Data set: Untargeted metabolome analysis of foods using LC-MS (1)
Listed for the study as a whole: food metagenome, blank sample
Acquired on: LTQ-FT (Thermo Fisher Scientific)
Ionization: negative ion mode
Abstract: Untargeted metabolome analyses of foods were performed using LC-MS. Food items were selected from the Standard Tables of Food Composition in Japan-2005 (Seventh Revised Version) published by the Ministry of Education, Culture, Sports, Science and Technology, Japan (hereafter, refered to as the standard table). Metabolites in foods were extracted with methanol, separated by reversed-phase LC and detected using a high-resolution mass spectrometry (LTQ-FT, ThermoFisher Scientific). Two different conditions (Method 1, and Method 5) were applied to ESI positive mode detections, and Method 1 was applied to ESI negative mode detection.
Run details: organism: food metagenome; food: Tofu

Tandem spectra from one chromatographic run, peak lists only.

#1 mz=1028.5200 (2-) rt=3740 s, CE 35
983.5703:1.00
984.5424:0.53

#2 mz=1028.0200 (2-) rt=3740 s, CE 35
983.5044:1.00
984.6217:0.03

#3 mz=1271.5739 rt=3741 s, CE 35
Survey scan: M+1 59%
1229.4995:1.00
1041.5276:0.53
1023.4972:0.43
1005.4395:0.40
1091.4116:0.25
921.4191:0.22
875.4657:0.22
965.3683:0.19
1029.5925:0.16
1083.3118:0.16
1065.5594:0.15
879.5007:0.14
1211.5603:0.11
1007.4506:0.10

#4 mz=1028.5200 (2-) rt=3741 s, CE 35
983.5435:1.00
984.5603:0.62

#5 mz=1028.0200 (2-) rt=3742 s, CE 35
983.5334:1.00
984.5123:0.03
965.5110:0.02

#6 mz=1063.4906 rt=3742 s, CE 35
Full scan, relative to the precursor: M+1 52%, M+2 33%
1005.2439:1.00
579.2172:0.74
923.6233:0.71

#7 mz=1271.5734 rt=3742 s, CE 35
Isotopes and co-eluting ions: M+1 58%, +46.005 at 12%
1229.5771:1.00
1023.5586:0.57
1041.6281:0.50
1083.5649:0.37
965.4847:0.29
875.3865:0.24
921.5038:0.18
1211.6885:0.17
1091.4185:0.16
1005.4833:0.16
1007.4052:0.16
861.4436:0.15
1059.6925:0.14
1065.3727:0.14

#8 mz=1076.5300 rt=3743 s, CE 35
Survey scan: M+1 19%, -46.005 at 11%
1032.6470:1.00
1046.0900:0.90
879.4559:0.80
988.8005:0.72
1049.0325:0.70
990.3440:0.56
1057.1783:0.37
1030.9700:0.37
1013.3811:0.31
1004.7517:0.29
1029.8658:0.19
980.5165:0.17
1052.9299:0.12

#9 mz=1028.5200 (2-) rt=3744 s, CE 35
983.5657:1.00
984.5603:0.54

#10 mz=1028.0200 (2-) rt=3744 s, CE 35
983.5393:1.00
984.5726:0.03

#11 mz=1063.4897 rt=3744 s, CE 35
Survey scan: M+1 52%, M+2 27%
1025.7432:1.00

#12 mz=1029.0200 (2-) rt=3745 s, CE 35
984.5676:1.00
983.7714:0.61
985.4604:0.15

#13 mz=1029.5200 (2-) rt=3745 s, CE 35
985.6169:1.00
984.6890:0.89
983.8611:0.20
986.5986:0.08
967.3383:0.02

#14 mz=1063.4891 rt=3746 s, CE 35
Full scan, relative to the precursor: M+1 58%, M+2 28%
1030.6360:1.00
1027.0522:0.38

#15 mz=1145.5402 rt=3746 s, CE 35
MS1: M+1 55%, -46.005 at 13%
1077.4349:1.00
1085.8811:0.99
1101.1384:0.86
1082.4199:0.65
424.2647:0.48
691.3669:0.23
999.4891:0.23
1127.8939:0.21

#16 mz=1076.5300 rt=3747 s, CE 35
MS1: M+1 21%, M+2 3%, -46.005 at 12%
1032.6051:1.00
1052.8538:0.98
1046.1549:0.31
1054.4268:0.29
1038.6809:0.26
1028.3046:0.23
1015.2780:0.22
857.6202:0.20
1027.5101:0.20
1057.8669:0.16
961.7871:0.14
972.4385:0.12
932.8231:0.08
1041.6621:0.06

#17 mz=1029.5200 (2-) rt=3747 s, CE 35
984.5712:1.00
985.4825:0.96
983.6705:0.27
986.5444:0.16
1942.2919:0.10
967.5448:0.02

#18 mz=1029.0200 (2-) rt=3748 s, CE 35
984.5902:1.00
983.7703:0.61
985.5854:0.13

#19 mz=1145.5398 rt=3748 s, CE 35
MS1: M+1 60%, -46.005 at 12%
1117.6538:1.00
644.1665:0.56
980.7463:0.30
775.6978:0.26
1127.6763:0.13

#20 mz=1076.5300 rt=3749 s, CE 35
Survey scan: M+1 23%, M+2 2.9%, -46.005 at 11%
1032.3823:1.00
1030.8478:0.31
1041.7026:0.22
932.7421:0.15
1013.6437:0.12
929.5021:0.12
951.0432:0.11
1053.6091:0.10
983.5996:0.10
1058.4778:0.10
953.6306:0.08
1043.5784:0.06
1014.6504:0.04
1056.1848:0.03

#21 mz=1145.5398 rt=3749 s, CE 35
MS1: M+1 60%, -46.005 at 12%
964.4369:1.00
1104.2759:0.54
1058.1309:0.52
1014.2788:0.38
911.2007:0.24

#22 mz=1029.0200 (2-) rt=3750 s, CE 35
984.6086:1.00
983.7842:0.40
985.5630:0.11

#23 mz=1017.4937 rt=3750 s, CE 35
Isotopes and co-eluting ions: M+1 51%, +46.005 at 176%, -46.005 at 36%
976.0051:1.00
960.1027:0.90
656.9586:0.80
656.1846:0.76
842.4196:0.68
956.2588:0.63
553.5198:0.60
997.6479:0.58
941.3218:0.40
999.5785:0.29

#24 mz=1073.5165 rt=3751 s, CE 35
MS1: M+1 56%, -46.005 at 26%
1037.0095:1.00
1037.6862:0.36
1054.7323:0.26
1035.1686:0.21
953.4014:0.14
656.7548:0.12
1055.6965:0.08
588.5715:0.08
944.9083:0.07
593.5314:0.06

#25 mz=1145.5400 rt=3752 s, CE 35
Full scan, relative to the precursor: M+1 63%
1125.1931:1.00
707.4747:0.64
899.8325:0.63
1110.5010:0.35

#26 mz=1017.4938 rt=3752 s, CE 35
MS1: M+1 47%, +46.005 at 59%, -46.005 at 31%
955.3616:1.00
957.7358:0.70
517.5502:0.55

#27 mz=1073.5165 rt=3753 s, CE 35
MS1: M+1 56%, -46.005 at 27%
1055.5898:1.00
977.2847:0.40
1029.8301:0.32
1037.7990:0.23
1011.3000:0.22
864.4019:0.20
712.5577:0.16
1015.5486:0.16
772.0703:0.14

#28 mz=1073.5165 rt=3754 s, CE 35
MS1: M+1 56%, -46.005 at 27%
1036.7410:1.00
1014.3719:0.81
879.6177:0.61
1038.5154:0.58
572.7546:0.37
1056.6997:0.35
1020.7371:0.33
896.7341:0.31
1031.4617:0.31
1011.5813:0.25
686.6501:0.21
1055.6101:0.14
1030.6458:0.12

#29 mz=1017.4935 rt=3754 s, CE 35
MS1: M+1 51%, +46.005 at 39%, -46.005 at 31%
840.4763:1.00
543.9934:0.75
975.8716:0.33
639.8165:0.30

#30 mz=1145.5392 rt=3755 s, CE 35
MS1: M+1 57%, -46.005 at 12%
1127.7957:1.00
1039.4944:0.52
1023.3147:0.32
716.3060:0.26
1101.4652:0.21
707.6263:0.18
640.4226:0.12

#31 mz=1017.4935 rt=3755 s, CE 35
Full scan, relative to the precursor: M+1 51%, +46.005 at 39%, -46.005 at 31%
736.4637:1.00

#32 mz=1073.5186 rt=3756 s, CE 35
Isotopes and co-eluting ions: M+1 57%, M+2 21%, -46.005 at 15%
1055.3202:1.00
589.5309:0.30
972.4242:0.20
997.6942:0.20
293.3467:0.19
747.6516:0.16
771.5831:0.15
892.3461:0.15
640.5411:0.14
1037.8474:0.12
1027.7281:0.10
1015.6653:0.09
1030.6760:0.07

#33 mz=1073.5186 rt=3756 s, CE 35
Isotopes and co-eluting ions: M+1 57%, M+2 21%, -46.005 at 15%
891.3679:1.00
1038.0641:0.83
1028.2180:0.68
1011.6603:0.64
1015.4280:0.60
1056.8892:0.56
588.2242:0.46
983.7507:0.41
1055.6582:0.38
1038.8856:0.37
1032.5898:0.33
676.7498:0.22
1029.7451:0.22
915.9735:0.16

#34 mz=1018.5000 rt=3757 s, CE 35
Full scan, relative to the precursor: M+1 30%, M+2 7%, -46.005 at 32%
955.6479:1.00
1007.2012:0.39
999.6769:0.30
982.4321:0.25
688.6253:0.09

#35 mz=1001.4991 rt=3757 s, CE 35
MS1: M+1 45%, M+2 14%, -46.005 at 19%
969.3503:1.00
896.2786:0.77
584.7542:0.67
972.2727:0.47
963.6384:0.45
673.7455:0.40
982.9464:0.37
787.8630:0.31
730.2795:0.22
569.2396:0.17
839.3743:0.17
675.5587:0.17

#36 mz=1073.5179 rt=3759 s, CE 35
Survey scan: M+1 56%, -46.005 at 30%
1052.5232:1.00
730.6758:0.40
970.5731:0.38
1010.5728:0.24
729.5868:0.23
929.7068:0.23
944.8909:0.19
556.3190:0.19
1056.0775:0.17
983.7085:0.16
796.1821:0.14
597.2881:0.14
1014.2086:0.12
703.3754:0.12

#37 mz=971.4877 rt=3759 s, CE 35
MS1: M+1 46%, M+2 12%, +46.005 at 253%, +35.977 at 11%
539.4391:1.00
953.4973:0.93
809.4438:0.68
629.5217:0.63
909.4984:0.63
611.3883:0.52
747.5040:0.31
451.4669:0.21
471.4329:0.19
645.3605:0.17
647.6179:0.15
842.5664:0.14
423.5178:0.14
926.5552:0.13

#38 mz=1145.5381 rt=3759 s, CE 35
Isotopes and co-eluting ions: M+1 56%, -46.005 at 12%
1117.4568:1.00
1076.8617:0.73
795.7906:0.62
1103.7476:0.58
1105.2379:0.57
969.7499:0.42
623.4485:0.28
998.7068:0.12

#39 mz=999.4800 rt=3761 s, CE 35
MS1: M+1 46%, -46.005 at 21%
862.2726:1.00
979.4095:0.84
787.0776:0.78
939.6443:0.60
525.5991:0.54
779.2501:0.53
838.4520:0.40
673.1691:0.40
941.4413:0.35
963.3967:0.28
451.4985:0.17
956.1885:0.16

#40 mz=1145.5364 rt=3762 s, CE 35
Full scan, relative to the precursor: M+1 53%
1075.4775:1.00
1103.5854:0.59
774.5956:0.28

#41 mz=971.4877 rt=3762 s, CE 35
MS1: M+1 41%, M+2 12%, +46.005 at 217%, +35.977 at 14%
539.5889:1.00
953.5054:0.91
909.4456:0.60
629.4946:0.54
611.4154:0.43
809.5920:0.36
471.3038:0.35
926.3831:0.18
842.4752:0.18
747.5566:0.16
647.7509:0.12
645.4713:0.10
628.8243:0.10
952.7693:0.09

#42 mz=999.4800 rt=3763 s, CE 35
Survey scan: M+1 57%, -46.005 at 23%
482.8989:1.00
895.5018:0.87
640.3811:0.70
953.5581:0.65
767.1356:0.50
979.3951:0.48
963.6045:0.42
939.5160:0.40
727.5931:0.38
957.4685:0.35
937.4658:0.24
631.1033:0.23
657.6696:0.23
962.7899:0.14

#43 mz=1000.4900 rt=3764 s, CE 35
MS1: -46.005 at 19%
981.4727:1.00
729.8392:0.79
878.6572:0.52
730.5289:0.44
658.8109:0.43
321.1100:0.29
545.6438:0.27
906.2959:0.25
984.7401:0.21
860.5857:0.17
954.7610:0.13
694.4858:0.12
628.3422:0.11
758.8531:0.11

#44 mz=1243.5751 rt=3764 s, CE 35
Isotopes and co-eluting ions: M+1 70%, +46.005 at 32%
1201.4694:1.00
967.4181:0.45
995.5314:0.37
1009.2297:0.32
1013.4053:0.31
1093.5237:0.28
1111.6141:0.25
923.6233:0.23
1055.2588:0.19
1183.5256:0.12
871.5800:0.12
1031.4644:0.12
977.5409:0.12
719.6628:0.11

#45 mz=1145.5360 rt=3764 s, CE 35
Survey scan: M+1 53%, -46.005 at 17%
973.0967:1.00
1011.6909:0.53
875.8560:0.41
1027.6309:0.27
1081.6554:0.23
739.9120:0.20
1109.7844:0.19
505.6002:0.14
957.3300:0.10

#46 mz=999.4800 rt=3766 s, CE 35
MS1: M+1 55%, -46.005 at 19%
613.5504:1.00
817.6205:0.54
683.4140:0.49
953.8661:0.37
955.7897:0.34
614.6083:0.22
937.3027:0.21
941.8368:0.14
853.4923:0.14
749.7034:0.13
455.8347:0.12
567.5984:0.11
981.5792:0.10

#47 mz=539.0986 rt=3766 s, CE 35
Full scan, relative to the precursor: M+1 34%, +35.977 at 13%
269.0554:1.00
503.3561:0.13
521.0057:0.06
377.2325:0.03
500.3143:0.03
470.3691:0.03
443.2136:0.03
495.1330:0.03
502.0809:0.03
322.0336:0.03
511.4634:0.03
481.0786:0.02
439.3287:0.02
412.3483:0.02

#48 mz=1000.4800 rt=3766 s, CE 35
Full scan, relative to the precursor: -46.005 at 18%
942.6664:1.00
940.6296:0.80
730.1736:0.71
982.2823:0.59
926.4728:0.58
351.2972:0.50
980.5110:0.45
955.9451:0.24
818.6886:0.21
542.7015:0.20
958.7422:0.16

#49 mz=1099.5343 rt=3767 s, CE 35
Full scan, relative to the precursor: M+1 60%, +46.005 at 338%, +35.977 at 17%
1081.4385:1.00
957.7119:0.04
953.1725:0.04
1055.7324:0.03
973.6987:0.03
757.0138:0.02
941.7219:0.02

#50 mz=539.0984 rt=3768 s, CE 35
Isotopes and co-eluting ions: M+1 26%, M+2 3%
269.0783:1.00
521.1887:0.10
493.1342:0.04
519.2070:0.04
503.3422:0.04
495.2797:0.03
270.2170:0.03
510.1334:0.03
443.0472:0.03
309.9692:0.03
335.3368:0.02
377.1121:0.02
501.9553:0.02
413.2217:0.02

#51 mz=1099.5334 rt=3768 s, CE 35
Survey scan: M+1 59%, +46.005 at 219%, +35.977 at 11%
1081.5195:1.00
941.6322:0.06
959.4904:0.04
958.8252:0.03
955.5883:0.02
706.1506:0.02
1055.5638:0.02
973.3955:0.02

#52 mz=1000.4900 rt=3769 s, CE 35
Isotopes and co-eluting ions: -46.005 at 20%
694.6994:1.00
940.3495:0.80
595.1433:0.76
984.7761:0.55
942.5017:0.44
882.8009:0.43
605.6750:0.40
926.3221:0.40
953.7168:0.32
693.7152:0.31
954.9885:0.29
730.4188:0.28
817.4706:0.23

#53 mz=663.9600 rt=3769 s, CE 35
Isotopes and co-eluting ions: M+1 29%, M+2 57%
394.9541:1.00
359.0101:0.41
393.9282:0.35
358.1709:0.08
627.9995:0.05

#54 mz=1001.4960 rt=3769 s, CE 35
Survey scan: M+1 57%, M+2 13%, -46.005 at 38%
984.5337:1.00
940.5702:0.81
958.6501:0.77
928.6273:0.68
284.0992:0.48
959.4805:0.44
971.0514:0.43
907.4648:0.38
939.4779:0.28
934.6719:0.24
696.5236:0.20
926.7307:0.20
582.4366:0.18
983.6902:0.16

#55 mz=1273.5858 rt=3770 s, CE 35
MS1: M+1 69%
1231.6371:1.00
1043.4803:0.57
1025.6067:0.54
1085.4183:0.30
967.3861:0.29
923.5558:0.29
1093.5713:0.28
1007.5358:0.24
863.4155:0.21
1067.4364:0.20
1009.2919:0.15
881.4999:0.13
1061.6250:0.13
749.3695:0.11

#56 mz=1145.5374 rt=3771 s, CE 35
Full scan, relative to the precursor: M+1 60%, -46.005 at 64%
1005.4897:1.00
1126.5986:0.96
1124.7998:0.53
1071.4587:0.49
959.8062:0.31
1127.4923:0.26
1125.5957:0.24
1122.8778:0.24
956.6858:0.22
659.5036:0.21
941.4392:0.20
650.0695:0.11

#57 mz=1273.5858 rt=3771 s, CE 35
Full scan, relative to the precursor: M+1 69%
1231.5637:1.00
1025.6500:0.55
1232.5352:0.50
1043.5061:0.43
1044.5757:0.42
1093.4548:0.42
967.4989:0.39
1085.4741:0.37
923.4858:0.31
1007.5437:0.31
1026.6222:0.30
1067.5145:0.26
1008.9757:0.25
863.4581:0.23

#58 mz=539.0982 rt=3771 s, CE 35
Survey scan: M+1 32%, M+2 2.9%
269.1188:1.00
502.2331:0.06
503.2646:0.05
521.1232:0.05
492.9177:0.03
494.0995:0.02
379.7515:0.02
479.3489:0.02
433.1890:0.02
459.2989:0.02

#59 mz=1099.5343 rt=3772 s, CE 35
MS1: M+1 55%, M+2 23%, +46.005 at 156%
1081.5022:1.00
957.5349:0.07
973.5538:0.06
941.2898:0.05
1039.4648:0.05
501.2764:0.04
756.4963:0.04
983.7018:0.04
668.4861:0.04
999.4387:0.03
958.5494:0.03
705.6937:0.03
707.3759:0.03
645.5475:0.03

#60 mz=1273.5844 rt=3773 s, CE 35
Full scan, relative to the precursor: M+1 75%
1231.5332:1.00
1025.6152:0.51
1043.5457:0.45
967.3726:0.31
1085.4824:0.26
1093.5049:0.26
923.4214:0.22
1009.3239:0.21
1007.4276:0.19
1067.5060:0.19
881.4832:0.18
863.4058:0.17
1051.4275:0.14
1213.5532:0.13
